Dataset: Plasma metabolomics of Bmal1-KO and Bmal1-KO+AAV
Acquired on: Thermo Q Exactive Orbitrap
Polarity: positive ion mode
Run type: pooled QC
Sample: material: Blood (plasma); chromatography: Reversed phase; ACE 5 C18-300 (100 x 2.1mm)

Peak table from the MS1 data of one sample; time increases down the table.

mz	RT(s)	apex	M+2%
84.021	123	1.2e5	-
442.976	123	1.2e5	-
430.489	123	1.1e5	-
171.149	123	1.1e5	-
394.985	123	9.1e4	-
411.023	123	8.8e4	-
631.005	123	7.7e4	-
355.068	123	2.3e5	-
305.966	123	1.5e5	-
136.021	123	1.4e5	-
436.983	123	1.2e5	-
119.081	123	1.7e5	-
599.056	123	1.5e5	-
105.018	123	7.0e4	-
469.998	123	3.6e4	-
226.055	124	1.9e5	-
220.993	124	1.4e5	-
220.495	124	7.3e4	-
231.993	124	3.0e5	-
410.022	124	2.7e5	-
141.006	124	2.7e5	-
83.061	124	2.7e5	-
204.519	124	1.9e5	-
424.010	124	1.0e5	-
70.001	124	9.0e4	-
199.042	124	7.8e4	-
113.012	124	4.0e4	-
135.117	124	1.7e5	-
196.991	124	8.9e4	-
392.286	124	7.6e4	-
122.060	124	7.3e4	-
165.127	124	3.4e4	-
167.106	124	1.2e5	-
163.075	124	1.0e5	-
171.101	124	1.0e5	-
255.008	124	5.6e4	-
224.127	124	1.0e5	-
203.002	124	8.7e4	-
191.002	124	7.4e4	-
415.964	124	5.4e4	-
235.002	125	1.7e5	-
187.986	125	1.4e5	-
147.509	125	5.6e4	-
222.112	125	4.7e4	-
169.158	125	4.4e4	-
281.049	125	3.3e4	-
146.014	125	1.3e5	-
181.015	125	1.1e5	-
102.063	125	5.0e4	-
153.498	125	4.9e4	-
73.047	125	4.8e4	-
169.010	125	3.1e5	-
189.122	125	2.8e5	-
205.018	125	1.3e5	-
181.997	125	4.4e4	-
124.999	125	4.3e4	-
264.000	125	4.0e4	-
136.507	125	2.9e5	-
155.020	125	1.1e5	-
105.037	125	1.1e5	-
289.980	125	1.1e5	-
201.956	125	1.0e5	-
134.005	125	1.0e5	-
263.956	125	7.7e4	-
172.096	125	6.1e4	-
357.066	125	5.9e4	-
218.110	125	5.4e4	-
429.978	125	4.7e4	-
122.510	125	3.9e5	-
124.507	125	1.3e5	-
172.010	125	1.2e5	-
179.999	125	1.1e5	-
143.010	125	7.6e4	-
128.519	125	7.1e4	-
99.008	125	4.7e4	-
154.130	125	4.5e4	-
191.012	125	4.1e4	-
313.142	125	3.8e4	-
272.970	125	3.6e4	-
213.221	125	3.4e4	-
128.980	126	1.8e5	-
248.991	126	1.0e5	-
290.979	126	6.5e4	-
294.959	126	5.1e4	-
264.963	126	4.8e4	-
135.044	126	4.6e4	-
211.096	126	4.2e4	-
211.169	126	4.1e4	-
116.107	126	3.6e4	-
143.033	126	3.4e4	-
146.515	126	3.4e4	-
297.081	126	9.8e4	-
129.059	126	6.9e4	-
102.013	126	5.9e4	-
205.085	126	5.3e4	-
114.521	126	4.4e4	-
216.991	126	4.4e4	-
124.047	126	4.2e4	-
200.172	126	3.4e4	-
242.982	126	8.7e4	-
183.137	126	4.5e4	-
289.955	126	3.3e4	-
262.164	126	6.6e4	-
329.004	126	5.9e4	-
430.994	126	4.4e4	-
223.168	126	6.3e4	-
187.939	126	4.8e4	-
95.049	126	4.1e4	-
226.097	126	3.3e4	-
161.961	127	5.9e4	-
199.205	127	4.5e4	-
186.008	127	3.5e4	-
245.945	127	3.4e4	-
191.971	127	5.8e4	-
223.132	127	4.1e4	-
201.184	127	3.8e4	-
219.966	127	1.2e5	-
276.985	127	9.6e4	-
205.195	127	4.8e4	-
80.050	127	4.8e4	-
209.153	127	4.8e4	-
158.996	127	4.2e4	-
101.023	127	4.5e4	-
100.033	127	4.1e4	-
82.538	128	7.9e4	-
133.086	128	3.8e4	-
118.942	129	7.0e4	-
121.028	129	5.7e4	-
162.997	129	4.7e4	-
144.065	129	3.4e4	-
140.951	130	3.4e4	-
103.087	130	3.3e4	-
176.013	131	5.9e4	-
90.020	131	3.3e4	-
151.148	131	3.3e4	-
345.060	132	6.2e4	-
91.028	133	6.6e4	-
186.980	134	1.0e5	-
171.025	134	5.2e4	-
194.940	134	4.0e4	-
204.026	134	3.9e4	-
149.044	134	2.1e5	-
232.979	134	1.5e5	-
181.010	134	1.1e5	-
209.963	134	1.1e5	-
204.985	134	5.7e4	-
140.995	134	5.7e4	-
93.037	135	3.4e5	-
75.027	135	2.6e5	-
167.055	135	2.2e5	-
171.013	135	1.3e5	-
104.519	135	8.6e4	-
209.005	135	7.7e4	-
185.982	135	7.5e4	-
178.990	135	4.4e4	-
148.039	135	9.1e4	-
118.050	135	6.7e4	-
153.015	135	4.6e4	-
138.135	135	3.5e4	-
133.064	136	4.2e4	-
142.962	136	4.8e4	-
130.017	137	1.5e5	-
144.956	137	9.7e4	-
223.988	137	8.2e4	-
105.003	137	2.0e5	-
129.052	137	1.6e5	-
162.967	137	1.2e5	-
163.964	137	9.6e4	-
157.973	137	8.6e4	-
153.955	137	8.6e4	-
132.998	137	5.9e4	-
120.981	137	5.6e4	-
155.974	137	4.9e4	-
160.972	137	4.2e4	-
102.034	137	3.6e4	-
97.008	137	1.8e5	-
99.004	138	6.3e4	-
126.998	138	3.9e4	-
180.989	138	3.6e4	-
146.029	138	9.7e4	-
84.960	138	2.9e5	-
125.002	138	2.0e5	-
152.997	138	8.1e4	-
131.974	138	5.3e4	-
123.014	138	3.9e4	-
161.969	139	2.2e5	-
172.977	139	9.9e4	-
146.961	139	7.7e4	-
88.525	139	4.8e4	-
193.989	139	3.3e4	-
176.971	139	3.3e5	-
143.996	139	3.1e5	-
200.972	139	1.8e5	-
174.984	139	7.2e4	-
114.971	139	6.4e4	-
89.071	139	4.7e4	-
139.982	139	3.6e5	-
158.972	139	4.6e4	-
158.002	140	3.3e5	-
184.985	140	2.5e5	-
83.022	140	2.2e5	-
171.992	140	1.2e5	-
151.035	140	1.2e5	-
90.977	140	3.9e4	-
148.018	140	1.5e5	-
156.966	140	9.6e4	-
81.521	140	5.9e4	-
236.938	140	5.2e4	-
199.987	140	3.7e4	-
140.961	140	6.7e4	-
150.014	140	6.7e4	-
79.520	140	4.9e4	-
184.969	140	5.5e4	-
117.935	141	5.3e4	-
100.932	141	3.4e4	-
145.954	141	7.8e4	-
120.024	141	3.8e5	-
98.984	141	8.9e4	-
137.987	141	4.1e4	-
191.104	141	3.9e4	-
138.986	141	3.5e4	-
143.959	141	1.8e5	-
122.019	141	1.2e5	-
154.083	141	1.2e5	-
154.966	141	7.9e4	-
112.006	141	4.9e4	-
213.922	141	3.7e4	-
156.014	141	3.3e4	-
128.951	142	3.3e5	-
186.956	142	2.7e5	-
139.963	142	1.3e5	-
135.945	142	2.5e5	-
113.964	142	2.2e5	-
102.970	142	1.9e5	-
70.013	142	1.8e5	-
106.992	142	1.6e5	-
86.993	142	9.3e4	-
107.951	142	8.3e4	-
151.096	142	3.5e4	-
167.033	142	3.5e4	-
116.966	142	1.3e5	-
134.987	142	1.1e5	-
133.100	142	7.4e4	-
158.040	142	6.7e4	-
181.085	142	4.4e4	-
393.082	142	3.7e4	-
167.977	142	3.6e4	-
177.013	142	5.4e4	-
182.962	142	4.8e4	-
257.146	143	2.0e5	-
157.046	143	5.9e4	-
94.065	143	3.8e4	-
163.940	143	7.4e4	-
100.040	143	5.4e4	-
181.049	143	3.7e4	-
92.058	143	3.5e4	-
225.969	143	6.5e4	-
114.073	143	6.2e4	-
122.027	143	5.8e4	-
167.070	143	5.0e4	-
217.158	143	4.8e4	-
170.096	143	4.0e4	-
119.530	143	3.8e4	-
242.992	143	3.8e4	-
128.115	143	3.8e4	-
119.525	143	1.9e5	-
167.011	143	6.4e4	-
102.531	143	5.9e4	-
220.976	143	4.5e4	-
108.017	143	1.4e5	-
223.974	143	5.3e4	-
185.022	143	5.2e4	-
186.974	143	4.7e4	-
353.020	143	4.5e4	-
226.000	143	4.1e4	-
214.989	143	3.4e4	-
224.972	144	1.4e5	-
101.514	144	1.3e5	-
111.021	144	9.8e4	-
226.967	144	6.1e4	-
90.006	144	5.1e4	-
111.517	144	7.4e4	-
239.015	144	6.7e4	-
173.079	144	5.5e4	-
337.042	144	5.3e4	-
208.002	144	3.8e4	-
339.031	144	6.6e4	-
99.056	144	5.5e4	-
168.105	144	5.1e4	-
202.985	144	8.2e4	-
137.096	144	8.0e4	-
123.059	144	7.9e4	-
319.010	144	6.6e4	-
125.132	144	6.3e4	-
104.043	144	3.6e5	-
137.132	144	3.4e5	-
356.069	144	9.4e4	-
86.060	144	8.8e4	-
193.969	144	8.7e4	-
103.036	144	5.6e4	-
221.974	145	4.6e4	-
323.995	145	2.2e5	-
224.110	145	1.5e5	-
235.980	145	1.1e5	-
129.055	145	1.0e5	-
212.943	145	6.0e4	-
268.069	145	4.8e4	-
296.002	145	2.5e5	-
217.969	145	1.4e5	-
99.995	145	1.2e5	-
283.045	146	3.6e5	-
176.966	146	2.2e5	-
274.121	146	1.7e5	-
294.003	146	1.4e5	-
153.003	146	1.2e5	-
224.127	146	1.2e5	-
263.974	146	1.0e5	-
267.068	146	3.5e5	-
405.084	146	2.9e5	-
167.022	146	2.1e5	-
143.520	146	1.7e5	-
107.003	146	1.0e5	-
315.059	146	4.9e4	-
199.045	146	3.4e5	-
151.507	146	1.3e5	-
163.027	146	2.8e5	-
313.061	146	2.3e5	-
271.040	146	1.9e5	-
97.101	146	1.3e5	-
79.002	146	6.7e4	-
134.532	146	3.1e5	-
299.992	147	2.6e5	-
125.043	147	1.8e5	-
109.032	147	1.5e5	-
229.072	147	6.1e4	-
163.020	147	5.4e4	-
302.004	147	2.2e5	-
141.071	147	1.5e5	-
290.999	147	1.3e5	-
73.046	147	4.0e4	-
267.056	147	2.2e5	-
204.038	147	1.1e5	-
288.007	147	4.2e4	-
303.001	147	2.3e5	-
289.051	147	2.1e5	-
297.010	147	1.8e5	-
150.018	147	1.5e5	-
81.001	147	1.3e5	-
149.508	147	5.9e4	-
221.974	147	4.9e4	-
300.009	147	2.8e5	-
287.008	147	6.5e4	-
212.990	147	5.7e4	-
113.023	148	8.6e4	-
133.105	148	8.6e4	-
76.040	148	3.5e4	-
103.022	148	3.8e5	-
251.034	148	2.7e5	-
413.265	148	9.0e4	-
368.992	148	8.5e4	-
208.995	148	4.4e4	-
283.032	148	3.9e4	-
193.019	148	3.0e5	-
178.967	148	7.4e4	-
339.031	148	4.7e4	-
90.006	148	7.4e4	-
200.172	148	4.2e4	-
221.964	149	3.3e5	-
73.065	149	2.5e5	-
101.514	149	1.5e5	-
119.034	149	1.1e5	-
83.050	149	8.2e4	-
475.060	149	8.1e4	-
519.138	149	6.8e4	-
108.052	149	6.3e4	-
167.011	149	9.3e4	-
239.016	149	9.3e4	-
226.967	149	7.8e4	-
193.969	149	1.1e5	-
202.985	149	9.9e4	-
331.035	149	8.1e4	-
150.508	149	8.0e4	-
102.531	149	8.0e4	-
74.061	149	7.2e4	-
199.205	149	6.3e4	-
165.016	149	1.9e5	-
111.021	149	9.5e4	-
319.010	149	8.0e4	-
212.990	149	5.2e4	-
181.158	149	4.7e4	-
239.161	149	1.1e5	-
239.088	149	1.0e5	-
127.039	149	8.0e4	-
100.040	149	6.8e4	-
122.027	149	6.5e4	-
225.969	149	5.7e4	-
186.974	149	5.1e4	-
125.132	149	5.0e4	-
214.989	149	4.4e4	-
357.066	150	5.6e4	-
